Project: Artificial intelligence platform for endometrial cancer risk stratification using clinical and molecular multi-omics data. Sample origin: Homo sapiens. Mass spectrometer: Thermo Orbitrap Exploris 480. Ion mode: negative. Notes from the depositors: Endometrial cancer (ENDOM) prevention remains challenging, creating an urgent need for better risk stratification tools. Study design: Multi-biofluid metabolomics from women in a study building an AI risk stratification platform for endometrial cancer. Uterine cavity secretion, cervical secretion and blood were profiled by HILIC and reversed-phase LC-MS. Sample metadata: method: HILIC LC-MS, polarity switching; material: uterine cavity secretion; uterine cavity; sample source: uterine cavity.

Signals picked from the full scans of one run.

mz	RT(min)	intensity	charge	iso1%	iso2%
265.027	6.14	4.9e5	-	-	-
145.014	6.14	4.6e5	-	-	-
228.039	6.15	5.4e6	1	7	8
257.066	6.15	4.5e6	1	6	8
216.028	6.15	4.0e6	1	8	8
299.088	6.15	2.7e6	1	7	-
265.995	6.15	2.6e6	-	-	-
89.044	6.15	2.4e6	1	13	-
290.088	6.15	1.5e6	-	-	-
187.109	6.15	1.2e6	1	13	-
461.949	6.15	8.2e5	-	-	-
241.094	6.15	6.0e5	-	-	-
521.970	6.15	6.0e5	-	-	-
200.057	6.15	4.5e5	-	-	-
619.947	6.15	3.7e5	-	-	-
363.972	6.16	1.5e6	1	9	21
423.994	6.16	9.5e5	-	-	-
659.881	6.16	5.4e5	1	16	60
156.983	6.16	5.0e5	-	-	-
559.926	6.16	4.7e5	-	-	-
337.078	6.16	4.6e5	-	-	-
411.982	6.16	3.6e5	-	-	-
634.357	6.17	4.5e5	-	-	-
132.946	6.17	4.1e5	-	-	-
509.959	6.17	3.6e5	-	-	-
351.961	6.18	6.5e5	-	-	-
253.984	6.18	6.4e5	-	-	-
145.062	6.18	5.1e5	-	-	-
326.016	6.18	4.2e5	-	-	-
759.858	6.18	3.8e5	-	-	-
112.052	6.19	1.6e6	-	-	-
225.099	6.19	1.2e6	1	11	-
757.859	6.19	7.0e5	-	-	-
246.039	6.19	6.5e5	-	-	-
288.080	6.19	6.5e5	-	-	-
289.074	6.19	6.3e5	-	-	-
258.050	6.19	3.8e5	-	-	-
561.903	6.19	3.6e5	-	-	-
168.018	6.20	2.0e6	-	-	-
72.009	6.20	7.2e5	-	-	-
88.043	6.20	7.2e5	-	-	-
229.119	6.20	3.6e5	-	-	-
174.018	6.22	4.4e5	-	-	-
75.009	6.23	1.7e6	-	-	-
101.024	6.23	7.4e5	-	-	-
348.914	6.23	4.3e5	-	-	-
87.009	6.24	2.7e6	-	-	-
115.004	6.24	1.4e6	-	-	-
112.052	6.24	1.4e6	-	-	-
250.937	6.24	6.0e5	-	-	-
152.960	6.24	4.5e5	-	-	-
87.009	6.26	3.0e6	-	-	-
225.062	6.26	1.4e6	-	-	-
175.025	6.26	5.0e5	-	-	-
173.093	6.27	3.2e6	1	9	-
129.019	6.27	1.7e6	1	6	-
159.030	6.27	1.0e6	-	-	-
163.025	6.27	4.8e5	-	-	-
199.002	6.27	4.3e5	-	-	-
339.141	6.27	3.7e5	-	-	-
244.083	6.28	1.8e6	1	13	-
177.041	6.28	9.7e5	1	10	-
262.093	6.28	6.9e5	-	-	-
252.892	6.28	6.3e5	-	-	-
381.152	6.28	5.2e5	-	-	-
448.847	6.28	4.2e5	-	-	-
75.009	6.29	2.3e6	-	-	-
103.040	6.29	1.5e6	-	-	-
112.052	6.29	1.1e6	-	-	-
369.276	6.30	1.1e6	-	-	-
298.070	6.30	6.1e5	-	-	-
220.119	6.32	1.8e6	1	8	-
406.076	6.32	8.3e5	1	15	-
98.061	6.32	4.2e5	-	-	-
146.082	6.33	2.3e6	-	-	-
236.957	6.33	9.1e5	-	-	-
170.046	6.33	6.4e5	-	-	-
101.024	6.34	4.0e6	1	6	-
316.532	6.34	3.7e5	-	-	-
315.042	6.36	3.7e6	1	11	2
376.118	6.36	2.0e6	1	20	-
172.002	6.36	1.8e6	1	6	8
201.125	6.36	1.2e6	1	11	-
103.004	6.36	1.1e6	-	-	-
414.074	6.36	9.9e5	1	14	-
306.076	6.36	5.9e5	-	-	-
145.051	6.36	4.4e5	-	-	-
407.891	6.36	3.7e5	-	-	-
344.032	6.36	3.7e5	-	-	-
309.914	6.36	3.6e5	-	-	-
289.104	6.37	5.8e5	-	-	-
250.093	6.37	4.5e5	-	-	-
164.039	6.38	7.0e5	-	-	-
75.009	6.39	1.9e6	-	-	-
99.009	6.39	1.4e6	-	-	-
103.040	6.39	1.4e6	-	-	-
131.035	6.39	9.6e5	-	-	-
102.020	6.39	7.8e5	-	-	-
334.838	6.39	5.0e5	-	-	-
73.029	6.40	4.3e6	-	-	-
